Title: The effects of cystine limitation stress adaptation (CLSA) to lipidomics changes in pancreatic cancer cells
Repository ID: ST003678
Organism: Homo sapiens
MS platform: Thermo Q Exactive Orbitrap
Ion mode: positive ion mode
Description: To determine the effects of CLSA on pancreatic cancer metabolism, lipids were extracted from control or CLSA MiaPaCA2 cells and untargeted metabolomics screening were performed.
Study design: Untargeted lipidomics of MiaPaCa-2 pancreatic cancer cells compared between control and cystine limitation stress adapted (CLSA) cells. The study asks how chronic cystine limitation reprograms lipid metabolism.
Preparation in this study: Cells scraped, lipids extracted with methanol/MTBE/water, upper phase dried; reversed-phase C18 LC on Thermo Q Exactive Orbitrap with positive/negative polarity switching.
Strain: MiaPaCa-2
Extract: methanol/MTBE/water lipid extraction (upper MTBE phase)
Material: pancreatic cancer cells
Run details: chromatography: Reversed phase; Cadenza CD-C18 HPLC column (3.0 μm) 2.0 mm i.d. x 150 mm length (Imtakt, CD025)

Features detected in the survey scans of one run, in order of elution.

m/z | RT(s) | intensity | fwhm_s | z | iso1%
520.3115 | 954 | 5.3e5 | 20 | - | -
474.3422 | 954 | 3.9e5 | 27 | - | -
400.3053 | 954 | 3.7e5 | 90 | - | -
294.1542 | 954 | 3.4e5 | 34 | - | -
876.5493 | 958 | 8.1e5 | 11 | - | -
192.1382 | 958 | 6.6e5 | 191 | - | -
494.3318 | 958 | 5.3e5 | 34 | - | -
163.1326 | 958 | 4.0e5 | 32 | - | -
152.1068 | 958 | 3.9e5 | 14 | - | -
488.2848 | 958 | 3.7e5 | 39 | - | -
244.1906 | 961 | 8.1e5 | 310 | - | -
377.2721 | 961 | 6.2e5 | 16 | - | -
356.2790 | 961 | 6.1e5 | 30 | - | -
477.3249 | 961 | 5.0e5 | 30 | - | -
227.2114 | 961 | 4.8e5 | 20 | - | -
286.2373 | 961 | 3.9e5 | 15 | - | -
240.2319 | 963 | 7.7e5 | 114 | - | -
700.4900 | 963 | 7.6e5 | 13 | - | -
183.1855 | 963 | 5.7e5 | 172 | - | -
702.5062 | 965 | 1.0e6 | 18 | 1 | 54
850.5425 | 965 | 7.8e5 | 19 | - | -
329.0047 | 965 | 7.7e5 | 61 | - | -
901.5613 | 965 | 6.7e5 | 27 | 1 | 78
216.1592 | 965 | 6.4e5 | 48 | - | -
478.2643 | 965 | 3.9e5 | 14 | - | -
241.2272 | 965 | 3.8e5 | 39 | - | -
450.2329 | 965 | 3.4e5 | 54 | - | -
826.5341 | 968 | 1.1e6 | 18 | - | -
244.2268 | 968 | 6.4e5 | 63 | - | -
187.0964 | 968 | 5.1e5 | 27 | - | -
784.5837 | 968 | 4.4e5 | 16 | - | -
255.1222 | 968 | 3.7e5 | 27 | - | -
142.1226 | 970 | 9.8e5 | 276 | - | -
251.1849 | 970 | 7.2e5 | 69 | - | -
434.2384 | 970 | 6.4e5 | 23 | - | -
688.5261 | 970 | 5.9e5 | 7 | - | -
460.4145 | 970 | 5.4e5 | 16 | - | -
712.4904 | 970 | 4.3e5 | 21 | - | -
272.2580 | 970 | 3.5e5 | 24 | - | -
717.5533 | 972 | 1.8e6 | 13 | 1 | 44
634.4798 | 972 | 1.2e6 | 14 | - | -
167.1065 | 972 | 4.1e5 | 23 | - | -
776.5784 | 975 | 2.9e6 | 12 | 1 | 44
159.1936 | 975 | 7.9e5 | 150 | - | -
404.2274 | 975 | 5.2e5 | 31 | - | -
226.2274 | 975 | 3.9e5 | 34 | - | -
422.3112 | 979 | 3.8e5 | 16 | - | -
486.3424 | 979 | 3.7e5 | 35 | - | -
458.2743 | 979 | 3.5e5 | 30 | - | -
812.5211 | 982 | 3.8e6 | 13 | - | -
484.4508 | 982 | 3.0e6 | 13 | - | -
153.1385 | 982 | 2.9e6 | 32 | - | -
792.5521 | 982 | 1.7e6 | 16 | 1 | 43
156.1383 | 982 | 1.5e6 | 327 | - | -
766.5368 | 982 | 1.4e6 | 16 | 1 | 33
900.5583 | 982 | 1.3e6 | 31 | - | -
380.2790 | 982 | 4.0e5 | 23 | - | -
319.2305 | 982 | 3.4e5 | 19 | - | -
852.5501 | 985 | 1.0e6 | 13 | - | -
548.4671 | 985 | 8.2e5 | 10 | - | -
168.1381 | 985 | 5.6e5 | 24 | - | -
420.3318 | 985 | 5.5e5 | 265 | - | -
384.2740 | 985 | 5.3e5 | 26 | - | -
185.1728 | 985 | 4.6e5 | 22 | - | -
424.2906 | 985 | 4.1e5 | 22 | - | -
466.3006 | 985 | 3.9e5 | 16 | - | -
736.4898 | 988 | 1.5e6 | 10 | - | -
716.5220 | 992 | 1.4e6 | 16 | - | -
636.4591 | 992 | 7.9e5 | 20 | - | -
356.2792 | 992 | 6.0e5 | 25 | - | -
170.1901 | 992 | 5.8e5 | 19 | - | -
697.5250 | 995 | 1.5e6 | 7 | - | -
742.5372 | 998 | 2.0e6 | 33 | 1 | 38
882.5994 | 999 | 5.1e6 | 10 | 1 | 54
726.5042 | 999 | 2.3e6 | 10 | 1 | 30
888.5580 | 999 | 1.4e6 | 9 | - | -
805.6420 | 999 | 1.3e6 | 11 | - | -
327.0078 | 999 | 1.2e6 | 36 | - | -
744.5619 | 1001 | 3.8e6 | 10 | 1 | 45
834.5930 | 1001 | 3.6e6 | 11 | - | -
769.5556 | 1001 | 1.3e6 | 14 | - | -
650.5115 | 1004 | 3.8e6 | 9 | 1 | 29
752.5197 | 1004 | 2.8e6 | 24 | - | -
831.6572 | 1005 | 9.9e5 | 9 | - | -
360.2011 | 1005 | 4.5e5 | 11 | - | -
332.2067 | 1008 | 1.2e6 | 46 | - | -
805.5564 | 1008 | 1.0e6 | 18 | - | -
184.0729 | 1008 | 1.0e6 | 18 | - | -
386.2536 | 1008 | 7.1e5 | 21 | - | -
277.1794 | 1008 | 3.6e5 | 10 | - | -
788.5224 | 1011 | 5.7e6 | 13 | 1 | 52
390.2848 | 1011 | 2.2e6 | 17 | - | -
346.2587 | 1011 | 1.5e6 | 39 | - | -
416.2643 | 1011 | 6.8e5 | 22 | - | -
460.3273 | 1011 | 5.8e5 | 10 | - | -
728.5220 | 1013 | 3.7e6 | 21 | 1 | 45
362.2535 | 1013 | 2.4e6 | 17 | - | -
402.2851 | 1013 | 2.2e6 | 46 | - | -
404.2641 | 1013 | 2.1e6 | 15 | - | -
432.2957 | 1013 | 1.9e6 | 40 | 1 | 16
434.2749 | 1013 | 1.7e6 | 45 | - | -
390.2485 | 1013 | 1.6e6 | 13 | - | -
350.2537 | 1013 | 1.2e6 | 44 | - | -
420.2956 | 1013 | 1.1e6 | 19 | - | -
406.2438 | 1013 | 9.4e5 | 10 | - | -
230.2114 | 1013 | 9.1e5 | 24 | - | -
520.3488 | 1013 | 9.1e5 | 13 | - | -
418.2436 | 1013 | 7.0e5 | 29 | - | -
419.2834 | 1013 | 6.6e5 | 32 | - | -
322.2224 | 1013 | 6.4e5 | 37 | - | -
436.2907 | 1013 | 6.4e5 | 19 | - | -
476.2855 | 1013 | 5.9e5 | 25 | - | -
342.2275 | 1013 | 5.0e5 | 32 | - | -
213.2325 | 1016 | 9.7e5 | 20 | - | -
372.2744 | 1016 | 8.1e5 | 22 | - | -
181.1700 | 1016 | 7.3e5 | 37 | - | -
363.2208 | 1016 | 7.3e5 | 32 | - | -
350.2173 | 1016 | 6.4e5 | 15 | - | -
218.1386 | 1016 | 3.7e5 | 45 | - | -
814.5384 | 1018 | 3.3e6 | 10 | 1 | 43
926.5754 | 1018 | 3.2e6 | 15 | - | -
447.3476 | 1018 | 4.1e5 | 20 | - | -
712.4913 | 1021 | 3.8e6 | 10 | - | -
900.5598 | 1021 | 2.4e6 | 10 | 1 | 72
738.5419 | 1021 | 2.1e6 | 12 | - | -
183.1017 | 1021 | 9.8e5 | 25 | - | -
320.1702 | 1021 | 5.5e5 | 20 | - | -
185.2013 | 1021 | 5.1e5 | 23 | - | -
447.3146 | 1021 | 3.8e5 | 24 | - | -
778.5355 | 1023 | 2.5e6 | 12 | 1 | 72
814.6071 | 1023 | 9.3e5 | 12 | - | -
743.5416 | 1023 | 8.1e5 | 20 | - | -
272.2219 | 1023 | 3.9e5 | 32 | - | -
156.1748 | 1023 | 3.5e5 | 37 | - | -
662.4757 | 1025 | 3.1e6 | 12 | 1 | 27
672.5413 | 1025 | 2.8e6 | 10 | - | -
764.5587 | 1025 | 2.3e6 | 10 | 1 | 52
790.5740 | 1025 | 1.4e6 | 10 | - | -
857.6741 | 1025 | 1.0e6 | 15 | - | -
215.1279 | 1025 | 6.7e5 | 64 | - | -
314.2324 | 1025 | 3.4e5 | 39 | - | -
692.5226 | 1028 | 3.9e6 | 15 | - | -
420.2593 | 1028 | 1.9e6 | 52 | 1 | 26
360.2380 | 1028 | 1.5e6 | 40 | - | -
766.5324 | 1028 | 1.3e6 | 10 | - | -
316.2119 | 1028 | 8.3e5 | 41 | - | -
464.2858 | 1028 | 6.9e5 | 37 | - | -
316.2482 | 1028 | 6.4e5 | 34 | - | -
448.3274 | 1028 | 6.0e5 | 28 | - | -
244.1908 | 1028 | 5.8e5 | 53 | - | -
280.1755 | 1028 | 5.2e5 | 48 | - | -
444.2959 | 1028 | 3.4e5 | 15 | - | -
651.3438 | 1030 | 2.6e6 | 7 | - | -
406.2801 | 1030 | 2.4e6 | 41 | - | -
809.5792 | 1030 | 1.9e6 | 37 | - | -
392.2644 | 1030 | 1.4e6 | 39 | - | -
376.2695 | 1030 | 1.3e6 | 20 | - | -
302.1963 | 1030 | 1.2e6 | 27 | - | -
334.2226 | 1030 | 1.0e6 | 28 | - | -
450.2701 | 1030 | 8.2e5 | 10 | - | -
274.2013 | 1030 | 7.9e5 | 32 | - | -
183.1857 | 1030 | 7.5e5 | 45 | - | -
478.3014 | 1030 | 7.4e5 | 15 | - | -
422.2752 | 1030 | 7.1e5 | 42 | - | -
390.2123 | 1030 | 6.4e5 | 30 | - | -
260.1857 | 1030 | 6.2e5 | 27 | - | -
336.2380 | 1030 | 5.9e5 | 39 | - | -
199.1887 | 1030 | 5.7e5 | 27 | - | -
449.2943 | 1030 | 5.5e5 | 15 | - | -
348.2742 | 1030 | 5.3e5 | 17 | - | -
490.3016 | 1030 | 5.2e5 | 17 | - | -
272.1858 | 1030 | 5.1e5 | 22 | - | -
216.1595 | 1030 | 5.0e5 | 43 | - | -
370.2590 | 1030 | 4.8e5 | 37 | - | -
212.2010 | 1033 | 2.0e6 | 33 | 1 | 11
814.5390 | 1033 | 1.4e6 | 13 | - | -
708.5542 | 1033 | 8.6e5 | 13 | - | -
374.2902 | 1033 | 8.5e5 | 37 | - | -
360.2746 | 1033 | 8.0e5 | 13 | - | -
173.2095 | 1033 | 7.5e5 | 15 | - | -
536.3431 | 1033 | 7.5e5 | 40 | - | -
159.1937 | 1033 | 6.6e5 | 39 | - | -
332.1703 | 1033 | 6.0e5 | 57 | - | -
328.2483 | 1033 | 5.7e5 | 32 | - | -
490.3383 | 1033 | 3.7e5 | 12 | - | -
504.3535 | 1033 | 3.6e5 | 17 | - | -
408.2963 | 1033 | 3.6e5 | 19 | - | -
152.0706 | 1033 | 3.6e5 | 20 | - | -
302.1598 | 1033 | 3.5e5 | 25 | - | -
698.5565 | 1035 | 1.9e6 | 9 | - | -
330.2275 | 1035 | 1.3e6 | 42 | - | -
188.1281 | 1035 | 9.0e5 | 17 | - | -
464.3221 | 1035 | 8.7e5 | 17 | - | -
216.1960 | 1035 | 8.0e5 | 15 | - | -
195.1858 | 1035 | 7.5e5 | 7 | - | -
304.2484 | 1035 | 7.4e5 | 37 | - | -
404.3008 | 1035 | 6.7e5 | 32 | - | -
777.5610 | 1035 | 6.4e5 | 12 | - | -
289.1646 | 1035 | 3.5e5 | 15 | - | -
738.5432 | 1037 | 3.6e6 | 12 | - | -
804.5512 | 1037 | 2.0e6 | 10 | - | -
374.2538 | 1037 | 1.9e6 | 24 | - | -
446.3114 | 1037 | 1.7e6 | 44 | - | -
388.2694 | 1037 | 1.7e6 | 40 | 1 | 39
746.5115 | 1037 | 1.3e6 | 8 | - | -
476.3224 | 1037 | 1.1e6 | 25 | - | -
740.5571 | 1037 | 1.0e6 | 15 | - | -
244.1544 | 1037 | 7.1e5 | 78 | - | -
474.3064 | 1037 | 6.8e5 | 20 | - | -
240.2323 | 1037 | 6.7e5 | 20 | - | -
360.2015 | 1037 | 6.7e5 | 20 | - | -
255.1590 | 1037 | 6.4e5 | 17 | - | -
364.2694 | 1037 | 6.1e5 | 42 | - | -
677.5592 | 1041 | 5.5e6 | 10 | - | -
764.5587 | 1041 | 3.8e6 | 12 | 1 | 43
376.2330 | 1041 | 1.6e6 | 54 | 1 | 17
344.2432 | 1041 | 1.5e6 | 41 | - | -
816.5901 | 1041 | 1.2e6 | 13 | - | -
378.2488 | 1041 | 1.1e6 | 20 | - | -
492.4053 | 1041 | 7.2e5 | 10 | - | -
168.1384 | 1041 | 7.0e5 | 35 | - | -
550.3590 | 1041 | 3.4e5 | 15 | - | -
790.5379 | 1043 | 2.4e6 | 13 | 1 | 64
776.5230 | 1043 | 2.1e6 | 12 | 1 | 46
363.2528 | 1043 | 2.0e6 | 95 | 1 | 16
394.2439 | 1043 | 4.1e5 | 19 | - | -
434.2386 | 1043 | 3.6e5 | 20 | - | -
688.5266 | 1045 | 2.3e6 | 13 | - | -
790.5747 | 1045 | 2.0e6 | 13 | 1 | 53
885.5488 | 1045 | 2.0e6 | 10 | 1 | 81
662.5119 | 1045 | 2.0e6 | 10 | - | -
986.6694 | 1045 | 1.8e6 | 10 | - | -
907.5298 | 1045 | 1.4e6 | 10 | - | -
364.1966 | 1045 | 8.1e5 | 28 | - | -
824.5802 | 1045 | 7.0e5 | 10 | - | -
422.2384 | 1045 | 3.5e5 | 17 | - | -
928.5908 | 1047 | 4.7e6 | 21 | 1 | 47
725.3969 | 1047 | 3.8e6 | 11 | - | -
336.2016 | 1047 | 1.5e6 | 53 | - | -
625.5192 | 1047 | 1.5e6 | 13 | - | -
380.2281 | 1047 | 1.1e6 | 30 | - | -
835.5331 | 1047 | 9.7e5 | 15 | - | -
448.2544 | 1047 | 6.8e5 | 21 | - | -
376.1965 | 1051 | 7.4e5 | 25 | - | -
547.3999 | 1053 | 1.4e6 | 8 | - | -
594.4863 | 1053 | 1.2e6 | 11 | - | -
447.3472 | 1053 | 3.8e5 | 18 | - | -
428.3081 | 1055 | 4.7e6 | 10 | - | -
338.3418 | 1055 | 1.0e6 | 32 | - | -
760.5127 | 1058 | 5.6e6 | 12 | 1 | 36
836.5435 | 1058 | 5.2e6 | 13 | 1 | 45
784.5135 | 1058 | 3.3e6 | 10 | - | -
848.6095 | 1060 | 2.6e6 | 10 | - | -
756.5220 | 1060 | 1.7e6 | 15 | - | -
790.5385 | 1063 | 3.8e6 | 13 | 1 | 38
714.5434 | 1063 | 1.9e6 | 11 | - | -
703.5746 | 1063 | 1.3e6 | 7 | - | -
196.1697 | 1063 | 4.0e5 | 54 | - | -
884.6163 | 1065 | 4.3e6 | 14 | 1 | 88
715.5751 | 1065 | 2.0e6 | 18 | - | -
752.5581 | 1068 | 2.8e6 | 16 | 1 | 52
276.1444 | 1068 | 5.4e5 | 23 | - | -
790.5744 | 1069 | 3.1e6 | 14 | 1 | 45
854.5675 | 1069 | 2.9e6 | 14 | 1 | 62
722.5126 | 1069 | 2.3e6 | 26 | - | -
738.5314 | 1069 | 1.9e6 | 6 | - | -
201.6408 | 1072 | 1.6e6 | 8 | - | -
807.4952 | 1072 | 1.6e6 | 13 | - | -
907.6902 | 1072 | 9.6e5 | 18 | - | -
201.8917 | 1072 | 6.0e5 | 8 | - | -
804.5906 | 1074 | 3.9e6 | 11 | - | -
828.5506 | 1074 | 3.2e6 | 19 | 1 | 48
715.5449 | 1074 | 8.5e5 | 46 | - | -
260.1858 | 1074 | 3.5e5 | 32 | - | -
786.5278 | 1076 | 4.5e6 | 15 | 1 | 54
778.5380 | 1076 | 1.7e6 | 11 | 1 | 44
302.2328 | 1076 | 6.6e5 | 26 | - | -
364.1967 | 1076 | 6.5e5 | 12 | - | -
330.2640 | 1076 | 4.2e5 | 18 | - | -
778.5750 | 1080 | 4.6e6 | 12 | 1 | 55
742.5745 | 1080 | 2.7e6 | 19 | 1 | 38
390.2487 | 1080 | 1.4e6 | 16 | - | -
344.2434 | 1080 | 1.2e6 | 13 | - | -
327.0083 | 1080 | 7.2e5 | 18 | - | -
805.5577 | 1080 | 7.1e5 | 15 | - | -
244.1909 | 1080 | 6.7e5 | 13 | - | -
400.2699 | 1080 | 6.6e5 | 18 | - | -
335.1895 | 1080 | 6.3e5 | 35 | - | -
416.2646 | 1080 | 5.2e5 | 13 | - | -
418.2802 | 1083 | 2.6e6 | 19 | - | -
406.2802 | 1083 | 2.5e6 | 17 | 1 | 20
404.2645 | 1083 | 2.2e6 | 19 | - | -
362.2537 | 1083 | 1.9e6 | 16 | - | -
390.2851 | 1083 | 1.6e6 | 21 | - | -
432.2959 | 1083 | 1.6e6 | 19 | - | -
376.2331 | 1083 | 1.5e6 | 20 | - | -
392.2646 | 1083 | 1.3e6 | 13 | - | -
388.2695 | 1083 | 1.3e6 | 19 | - | -
348.2383 | 1083 | 1.2e6 | 18 | - | -
350.2535 | 1083 | 1.2e6 | 13 | - | -
376.2695 | 1083 | 1.2e6 | 13 | - | -
332.2432 | 1083 | 1.1e6 | 13 | - | -
364.2332 | 1083 | 1.1e6 | 21 | - | -
476.3222 | 1083 | 1.1e6 | 13 | - | -
318.2277 | 1083 | 9.9e5 | 17 | - | -
246.1701 | 1083 | 9.4e5 | 13 | - | -
492.3175 | 1083 | 9.1e5 | 20 | - | -
302.1964 | 1083 | 8.4e5 | 34 | - | -
240.2322 | 1083 | 7.9e5 | 18 | - | -
702.5422 | 1083 | 7.3e5 | 20 | - | -
374.2903 | 1083 | 7.2e5 | 20 | - | -
379.2159 | 1083 | 6.9e5 | 16 | - | -
804.5517 | 1083 | 6.7e5 | 19 | - | -
230.2116 | 1083 | 6.4e5 | 13 | - | -
218.1388 | 1083 | 6.3e5 | 18 | - | -
213.2326 | 1083 | 6.2e5 | 13 | - | -
141.1387 | 1083 | 6.0e5 | 39 | - | -
329.0053 | 1083 | 5.8e5 | 30 | - | -
188.1283 | 1083 | 5.8e5 | 13 | - | -
508.3122 | 1083 | 5.8e5 | 13 | - | -
356.2435 | 1083 | 5.6e5 | 13 | - | -
173.2095 | 1083 | 5.5e5 | 13 | - | -
432.2596 | 1083 | 5.0e5 | 16 | - | -
280.1756 | 1083 | 4.7e5 | 18 | - | -
374.2538 | 1086 | 1.6e6 | 19 | - | -
448.2909 | 1086 | 1.5e6 | 19 | - | -
434.2753 | 1086 | 1.4e6 | 16 | - | -
378.2487 | 1086 | 1.3e6 | 20 | - | -
817.5580 | 1086 | 1.2e6 | 20 | - | -
288.2170 | 1086 | 1.1e6 | 20 | - | -
274.1650 | 1086 | 1.1e6 | 19 | - | -
142.1227 | 1086 | 1.0e6 | 28 | - | -
169.1700 | 1086 | 9.2e5 | 25 | - | -
358.2591 | 1086 | 8.6e5 | 20 | - | -
197.2014 | 1086 | 8.5e5 | 30 | - | -
536.3436 | 1086 | 8.0e5 | 16 | - | -
460.2910 | 1086 | 7.3e5 | 18 | - | -
749.5316 | 1086 | 7.3e5 | 14 | - | -
460.3273 | 1086 | 7.0e5 | 16 | - | -
274.2013 | 1086 | 6.5e5 | 19 | - | -
450.2702 | 1086 | 6.3e5 | 13 | - | -
416.3011 | 1086 | 6.3e5 | 13 | - | -
464.2860 | 1086 | 5.1e5 | 13 | - | -
752.5588 | 1090 | 3.5e6 | 13 | - | -
155.1542 | 1090 | 2.1e6 | 292 | - | -
420.2596 | 1090 | 1.4e6 | 19 | - | -
819.6092 | 1090 | 1.2e6 | 17 | - | -
846.6009 | 1090 | 1.1e6 | 17 | - | -
916.5916 | 1096 | 4.2e6 | 13 | 1 | 40
202.1444 | 1096 | 1.9e6 | 10 | - | -
748.5277 | 1097 | 2.4e6 | 20 | - | -
728.5234 | 1097 | 2.3e6 | 10 | - | -
610.1845 | 1099 | 2.6e6 | 7 | - | -
195.6407 | 1101 | 1.2e6 | 7 | - | -
890.5751 | 1103 | 1.1e6 | 7 | - | -
189.6407 | 1103 | 1.0e6 | 11 | - | -
1024.6782 | 1107 | 4.1e6 | 7 | 1 | 87
754.5368 | 1107 | 2.6e6 | 11 | - | -
183.1367 | 1108 | 3.6e6 | 9 | - | -
664.4912 | 1108 | 2.9e6 | 14 | - | -
733.1844 | 1108 | 2.5e6 | 10 | - | -
183.3875 | 1108 | 9.7e5 | 6 | - | -
754.5746 | 1110 | 5.5e6 | 8 | 1 | 56
780.5909 | 1110 | 4.6e6 | 9 | - | -
860.6161 | 1110 | 4.0e6 | 12 | - | -
817.5942 | 1110 | 1.3e6 | 8 | - | -
833.6749 | 1112 | 9.6e5 | 9 | - | -
678.5433 | 1113 | 5.4e6 | 9 | - | -
725.5568 | 1113 | 3.8e6 | 7 | - | -
846.6014 | 1113 | 3.7e6 | 7 | - | -
184.0728 | 1113 | 3.5e6 | 12 | - | -
175.8921 | 1115 | 2.6e6 | 7 | - | -
742.5732 | 1115 | 2.5e6 | 9 | - | -
904.5910 | 1119 | 3.6e6 | 13 | 1 | 54
196.1448 | 1119 | 1.0e6 | 9 | - | -
680.4804 | 1122 | 3.7e6 | 13 | 1 | 50
189.6407 | 1124 | 2.7e6 | 13 | - | -
758.5124 | 1126 | 5.1e6 | 8 | - | -
780.5515 | 1126 | 2.5e6 | 8 | - | -
327.0081 | 1126 | 7.5e5 | 33 | - | -
392.2877 | 1128 | 1.7e6 | 26 | - | -
770.5683 | 1130 | 2.3e6 | 13 | 1 | 60
756.5903 | 1132 | 6.8e5 | 20 | - | -
817.6429 | 1132 | 6.3e5 | 11 | - | -
730.5727 | 1134 | 4.1e6 | 9 | - | -
704.5562 | 1134 | 1.9e6 | 19 | - | -
204.1230 | 1134 | 1.1e6 | 17 | - | -
818.5694 | 1134 | 9.9e5 | 15 | - | -
379.2156 | 1134 | 4.5e5 | 25 | - | -
682.5610 | 1137 | 2.8e6 | 9 | - | -
234.1337 | 1137 | 1.3e6 | 7 | - | -
861.6197 | 1137 | 1.1e6 | 19 | - | -
746.6042 | 1137 | 4.8e5 | 12 | - | -
524.5042 | 1139 | 4.4e6 | 11 | - | -
187.2250 | 1139 | 3.6e6 | 19 | - | -
736.5853 | 1139 | 3.3e6 | 10 | - | -
738.5437 | 1139 | 1.8e6 | 12 | - | -
153.1387 | 1139 | 1.1e6 | 21 | - | -
226.2167 | 1139 | 4.9e5 | 21 | - | -
886.6321 | 1141 | 3.2e6 | 12 | 1 | 52
